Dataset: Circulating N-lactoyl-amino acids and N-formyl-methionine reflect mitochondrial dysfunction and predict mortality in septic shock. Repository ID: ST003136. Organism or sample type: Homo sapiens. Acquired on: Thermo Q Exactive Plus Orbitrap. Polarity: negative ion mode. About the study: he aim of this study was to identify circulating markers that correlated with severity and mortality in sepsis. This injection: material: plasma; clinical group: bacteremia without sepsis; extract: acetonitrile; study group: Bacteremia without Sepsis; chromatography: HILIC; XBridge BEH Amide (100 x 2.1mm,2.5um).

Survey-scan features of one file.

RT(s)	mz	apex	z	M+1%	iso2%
307	305.119	6.6e5	-	-	-
307	253.057	6.5e5	-	-	-
307	114.020	6.2e5	-	-	-
307	311.666	4.7e5	2	59	-
307	223.057	4.5e5	-	-	-
307	191.056	2.5e5	-	-	-
307	178.977	2.4e5	-	-	-
307	133.051	1.9e5	-	-	-
307	118.046	1.9e5	-	-	-
307	263.013	1.9e5	-	-	-
307	184.992	1.8e5	-	-	-
307	271.067	1.8e5	-	-	-
307	491.730	1.7e5	-	-	-
307	312.094	1.6e5	-	-	-
307	215.047	1.6e5	-	-	-
307	88.997	1.4e5	-	-	-
307	331.146	1.4e5	-	-	-
307	307.085	1.2e5	-	-	-
307	325.125	9.9e4	-	-	-
307	215.137	8.6e4	-	-	-
307	344.135	8.0e4	-	-	-
307	138.056	6.4e4	-	-	-
308	178.975	1.7e5	-	-	-
308	171.028	1.4e5	-	-	-
308	161.053	1.4e5	-	-	-
308	76.028	1.1e5	-	-	-
308	88.996	1.0e5	-	-	-
308	373.164	9.4e4	-	-	-
308	113.064	7.1e4	-	-	-
309	311.110	4.6e5	-	-	-
309	156.027	4.4e5	-	-	-
309	171.066	4.2e5	-	-	-
309	317.130	3.9e5	-	-	-
309	127.001	3.5e5	-	-	-
309	91.029	3.4e5	-	-	-
309	237.092	2.8e5	-	-	-
309	327.101	2.5e5	-	-	-
309	88.041	2.1e5	-	-	-
309	167.073	1.6e5	-	-	-
309	277.087	1.5e5	-	-	-
309	114.992	1.5e5	-	-	-
309	293.176	1.5e5	-	-	-
309	303.112	1.5e5	-	-	-
309	158.034	1.1e5	-	-	-
309	249.069	1.1e5	-	-	-
309	130.041	1.0e5	-	-	-
309	156.067	1.0e5	-	-	-
309	115.001	8.0e4	-	-	-
309	132.020	7.8e4	-	-	-
309	182.057	7.0e4	-	-	-
310	99.009	6.8e5	-	-	-
310	97.030	6.6e5	-	-	-
310	115.040	6.3e5	-	-	-
310	159.078	5.9e5	-	-	-
310	76.040	5.9e5	-	-	-
310	225.062	5.5e5	-	-	-
310	197.082	5.5e5	-	-	-
310	163.061	5.4e5	-	-	-
310	364.137	5.3e5	-	-	-
310	173.057	4.9e5	-	-	-
310	231.082	4.8e5	-	-	-
310	77.016	4.5e5	-	-	-
310	120.057	4.4e5	-	-	-
310	117.033	4.2e5	-	-	-
310	99.046	4.1e5	-	-	-
310	117.019	4.0e5	-	-	-
310	112.017	3.9e5	-	-	-
310	94.039	3.8e5	-	-	-
310	107.035	3.4e5	-	-	-
310	110.045	3.3e5	-	-	-
310	104.062	3.2e5	-	-	-
310	227.079	3.0e5	-	-	-
310	169.070	3.0e5	-	-	-
310	81.035	2.8e5	-	-	-
310	183.061	2.1e5	-	-	-
310	153.059	2.0e5	-	-	-
310	270.092	2.0e5	-	-	-
310	86.052	2.0e5	-	-	-
310	135.024	2.0e5	-	-	-
310	86.001	1.9e5	-	-	-
310	105.034	1.8e5	-	-	-
310	205.052	1.7e5	-	-	-
310	377.146	1.6e5	-	-	-
310	339.141	1.5e5	-	-	-
310	107.042	1.3e5	-	-	-
310	151.059	1.3e5	-	-	-
310	111.009	1.2e5	-	-	-
310	309.132	1.2e5	-	-	-
310	133.014	1.2e5	-	-	-
310	113.993	1.1e5	-	-	-
310	207.051	1.0e5	-	-	-
310	174.037	9.4e4	-	-	-
310	565.229	8.3e4	-	-	-
310	395.106	6.9e4	-	-	-
310	107.045	6.5e4	-	-	-
310	347.129	6.1e4	-	-	-
311	153.017	6.3e5	-	-	-
311	102.046	5.8e5	-	-	-
311	370.156	4.8e5	-	-	-
311	261.059	3.9e5	-	-	-
